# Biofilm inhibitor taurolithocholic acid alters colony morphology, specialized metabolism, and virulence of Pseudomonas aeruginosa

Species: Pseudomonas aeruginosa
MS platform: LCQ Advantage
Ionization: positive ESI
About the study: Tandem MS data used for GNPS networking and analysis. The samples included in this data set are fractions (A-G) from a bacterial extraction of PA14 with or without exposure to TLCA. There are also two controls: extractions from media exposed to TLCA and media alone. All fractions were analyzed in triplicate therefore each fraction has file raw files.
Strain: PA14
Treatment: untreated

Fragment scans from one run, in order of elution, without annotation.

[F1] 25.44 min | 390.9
strong (>30%): 149.0 166.8 278.7
medium (5-30%): 260.0 260.6
weak (<5%): 112.6 162.9 180.8 277.9

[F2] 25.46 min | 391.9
strong (>30%): 149.0 166.7 278.8
medium (5-30%): 260.1 260.7 278.1
weak (<5%): 112.6 180.9

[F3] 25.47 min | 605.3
strong (>30%): 493.1 549.1 595.1
medium (5-30%): 305.9 306.7 313.6 336.3 362.8 369.0 369.6 402.5 410.1 417.8 425.6 437.2 441.2 464.4 478.5 482.8 549.8 561.6
weak (<5%): 340.4 348.7 370.6 384.5 439.7 497.1 600.7

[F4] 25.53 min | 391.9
strong (>30%): 149.0 166.7 278.8
medium (5-30%): 162.9 260.4 278.1
weak (<5%): 112.5 150.0 180.8

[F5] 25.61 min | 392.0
strong (>30%): 149.0 166.7 278.7
medium (5-30%): 260.5 278.1
weak (<5%): 112.6 163.0 180.8 259.5 279.9

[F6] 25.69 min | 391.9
strong (>30%): 149.0 166.8 278.7
medium (5-30%): 163.0 259.7 260.5
weak (<5%): 112.7 180.6

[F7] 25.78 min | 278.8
strong (>30%): 148.8 166.6
medium (5-30%): 152.7 158.7 204.5 228.5 236.1 246.9 251.1

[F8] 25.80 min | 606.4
strong (>30%): 425.9 493.5 549.4 595.0 596.1
medium (5-30%): 306.5 313.8 361.4 369.8 418.6 424.8 482.9 550.4
weak (<5%): 278.8 362.3 384.5 385.4 388.3 402.2 410.2 440.9 441.8 447.1 464.3 465.2 496.2 514.2 597.0

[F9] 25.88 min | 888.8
strong (>30%): 497.4 887.1
medium (5-30%): 413.3 433.9 614.4 693.1 761.0 786.3 802.7 821.0
weak (<5%): 498.1 528.3

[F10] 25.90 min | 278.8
strong (>30%): 166.7
medium (5-30%): 112.8 149.0 163.0 205.8 238.8 248.4 250.5 267.6 279.0

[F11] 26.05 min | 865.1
strong (>30%): 475.0 492.2 506.3
medium (5-30%): 334.4 348.7 352.5 366.0 380.3 453.6 489.1 490.3 491.3 503.9 505.2
weak (<5%): 316.9 335.0 351.5 379.5 382.4 394.6 487.8 500.5 503.2 507.0 680.0 748.6 780.4

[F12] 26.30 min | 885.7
strong (>30%): 884.2
medium (5-30%): 380.7 491.4 510.5 513.0 521.9 661.8 688.3 708.7 710.4 711.2 736.6 838.9 885.3
weak (<5%): 317.0 413.8 493.2 494.7 495.9 504.9 512.2 558.8 566.1 656.1 738.6 751.2 856.3 886.0

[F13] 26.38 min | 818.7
strong (>30%): 330.4 440.5 622.4 718.4 818.4
medium (5-30%): 233.9 397.9 492.9 545.3 618.8 772.1 780.1

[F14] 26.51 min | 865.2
strong (>30%): 379.8 475.0 491.7 492.4 506.1 506.7
medium (5-30%): 308.7 333.4 334.6 348.9 350.2 351.1 352.3 366.2 380.6 394.4 477.7 482.0 487.3 489.3 490.8 505.3 707.0 865.5
weak (<5%): 316.6 362.1 362.8 827.9

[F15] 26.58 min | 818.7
strong (>30%): 245.9 320.3 576.0 772.2 773.0 800.4
medium (5-30%): 311.1 344.3 348.0 371.8 428.8 488.7 653.2 707.3 713.3 742.4 760.3
weak (<5%): 355.2

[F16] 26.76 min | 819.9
strong (>30%): 386.5 459.2 552.6 624.2 646.1
medium (5-30%): 338.9 340.6 428.7 460.0 476.0 477.1 491.3 521.9 565.2 625.8 654.7 683.0 707.2 751.1 788.6 800.8 809.3 820.1
weak (<5%): 688.9

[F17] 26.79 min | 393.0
strong (>30%): 149.0 150.0 166.7 278.7 279.7
medium (5-30%): 151.1 167.8 260.9 261.7 280.7
weak (<5%): 112.7 163.1 168.7 180.7 181.9 257.4 259.9 383.8

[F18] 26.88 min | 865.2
strong (>30%): 334.6 475.0 491.8 506.4
medium (5-30%): 316.8 351.6 352.4 365.6 366.3 380.4 394.5 483.0 486.7 490.5 492.6 504.7 505.7
weak (<5%): 340.6 348.6 364.4 397.5 426.3 480.1 489.7 501.1 501.9 503.4 550.6

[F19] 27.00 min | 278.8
strong (>30%): 149.0 166.7
medium (5-30%): 180.7 279.0
weak (<5%): 203.8 204.4

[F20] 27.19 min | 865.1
strong (>30%): 474.9 492.2 506.0 506.6
medium (5-30%): 332.5 334.6 348.8 351.6 352.5 365.5 366.3 379.9 380.6 394.5 488.2 490.1 491.1 504.1 505.0 547.9 707.3 712.8 813.2
weak (<5%): 317.0 374.7 625.3 671.0 702.1

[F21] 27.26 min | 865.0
strong (>30%): 475.0 505.8 506.5
medium (5-30%): 334.3 344.5 348.8 352.5 353.9 361.2 362.8 365.9 366.7 380.0 486.7 490.8 491.7 492.5 493.3 503.5 518.6 751.8 759.2 814.7
weak (<5%): 326.1 394.7 489.0 507.6 821.3

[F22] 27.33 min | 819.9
strong (>30%): 563.4 577.4 623.7 773.1
medium (5-30%): 429.0 476.5 507.4 523.9 647.3 661.1 671.7 673.2 682.1 707.2 713.1 769.2 785.2 787.0

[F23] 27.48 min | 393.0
strong (>30%): 149.0 150.0 166.6 279.8
medium (5-30%): 167.7 180.6 260.8 261.6 278.8 280.8
weak (<5%): 111.9 113.8 120.9 164.1 168.7 257.3 258.5

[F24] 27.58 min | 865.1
strong (>30%): 334.6 362.4 475.0 489.5 491.2 504.9 505.9 506.8 669.2
medium (5-30%): 284.6 317.1 348.1 351.6 352.6 356.9 365.6 366.3 380.7 393.7 476.4 485.1 488.2 492.0 519.2 528.6 570.7 753.5 784.0

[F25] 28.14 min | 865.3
strong (>30%): 334.5 352.3 474.9 491.4 506.3
medium (5-30%): 290.8 316.5 317.2 348.8 362.7 365.9 380.7 393.6 394.4 474.0 486.3 492.2 502.2 503.5 505.2 734.0 865.3
weak (<5%): 272.7 622.3

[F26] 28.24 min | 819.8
strong (>30%): 380.7 460.8 635.1 661.2 671.9 682.4 790.7 801.1 805.2
medium (5-30%): 413.3 414.3 539.1 663.2 689.1

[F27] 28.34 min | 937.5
strong (>30%): 313.0 469.2 490.8 498.2 508.0 515.0 516.8 533.5 562.1 589.3 590.1 591.4 607.2 621.5 664.2 737.5 884.0 919.8
medium (5-30%): 407.4 477.3 483.4 489.2 605.4 617.7 627.0 702.0 723.3 919.2

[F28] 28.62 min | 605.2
strong (>30%): 353.9 493.1 595.1
medium (5-30%): 194.5 250.3 266.0 313.8 333.0 362.6 370.4 410.1 413.9 418.4 425.7 500.5 547.7 549.0 595.8
weak (<5%): 302.1 438.5 482.7 549.8

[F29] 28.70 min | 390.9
strong (>30%): 149.0 166.7 278.7
medium (5-30%): 260.5
weak (<5%): 112.7 259.3 277.6

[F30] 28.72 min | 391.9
strong (>30%): 149.0 166.7 278.7
medium (5-30%): 260.4
weak (<5%): 112.6 149.9 279.7

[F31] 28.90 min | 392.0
strong (>30%): 149.0 166.7 278.7
medium (5-30%): 260.4
weak (<5%): 150.1

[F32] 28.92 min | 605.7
strong (>30%): 425.8 493.1 549.1 595.1 596.2
medium (5-30%): 313.1 362.2 370.5 372.8 410.7 414.4 418.3 457.5 482.9 483.7 493.8 495.6 550.0 594.4
weak (<5%): 240.5 351.0 409.8 460.4 466.9 491.6

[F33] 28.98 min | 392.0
strong (>30%): 149.0 166.8 278.7
medium (5-30%): 150.1 260.5 279.7
weak (<5%): 112.7 259.7

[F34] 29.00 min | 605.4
strong (>30%): 492.9 549.2 595.0
medium (5-30%): 304.8 306.3 313.7 334.8 362.6 369.3 370.3 409.9 418.1 418.8 482.9 558.8 594.3 596.0
weak (<5%): 279.9 387.3 412.3

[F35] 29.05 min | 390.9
strong (>30%): 149.0 166.7 278.7
medium (5-30%): 260.4
weak (<5%): 112.7

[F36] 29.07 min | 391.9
strong (>30%): 149.0 166.7 278.7
medium (5-30%): 259.9 260.7
weak (<5%): 112.8 150.1 166.1 278.0

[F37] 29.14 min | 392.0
strong (>30%): 149.0 166.7 278.7
medium (5-30%): 260.5
weak (<5%): 112.4 150.1 279.8

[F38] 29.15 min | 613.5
strong (>30%): 250.7 356.1 369.9 373.3 418.1 435.9 463.0 498.7 557.2 566.9 575.1 578.2 582.1
medium (5-30%): 258.0 284.9 305.6 354.4 361.4 369.0 384.8 460.8 462.1 492.6 497.5 511.4 514.3 580.6 609.7

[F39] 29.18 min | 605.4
strong (>30%): 493.0 549.2 595.1
medium (5-30%): 185.9 351.6 353.9 409.8 410.5 418.3 437.3 464.6 472.7 481.2 482.8 493.8 596.1
weak (<5%): 306.6 352.7 362.2 390.8

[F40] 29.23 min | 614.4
strong (>30%): 322.6 456.9 464.0 569.1 574.9
medium (5-30%): 193.7 238.6 258.6 305.8 306.8 356.7 362.3 386.6 387.8 437.0 477.1 498.3 498.9 500.7 532.1 557.9 575.8 582.2 610.9 611.9
weak (<5%): 220.8 350.4 518.2

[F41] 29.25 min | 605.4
strong (>30%): 492.9 549.8 595.0
medium (5-30%): 272.8 305.7 362.8 437.0 447.1 493.6 549.2
weak (<5%): 333.8 359.1 361.6 370.4 409.9 482.8 596.1

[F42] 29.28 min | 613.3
strong (>30%): 305.7 313.4 463.0 480.5 497.9 574.9 583.9 590.7
medium (5-30%): 278.8 306.6 324.7 350.4 361.8 385.9 419.0 434.9 436.9 461.8 498.8 569.7 611.0
weak (<5%): 386.7

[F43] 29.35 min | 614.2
strong (>30%): 193.8 305.7 361.8 377.1 386.8 418.2 462.8 464.1 474.9 476.8 498.8 501.7 522.9 575.2 576.0 611.0
medium (5-30%): 202.2 250.1 260.7 326.5 344.8 346.8 385.5 418.9 432.8 436.7 567.7 569.1

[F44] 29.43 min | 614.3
strong (>30%): 320.9 325.1 362.1 436.8 456.9 464.0 569.1 574.9 576.1 590.8 610.4
medium (5-30%): 194.5 266.7 279.0 301.2 306.6 344.5 385.5 388.8 406.3 462.6 477.2 498.9 499.9 558.0 589.0 605.1 611.8
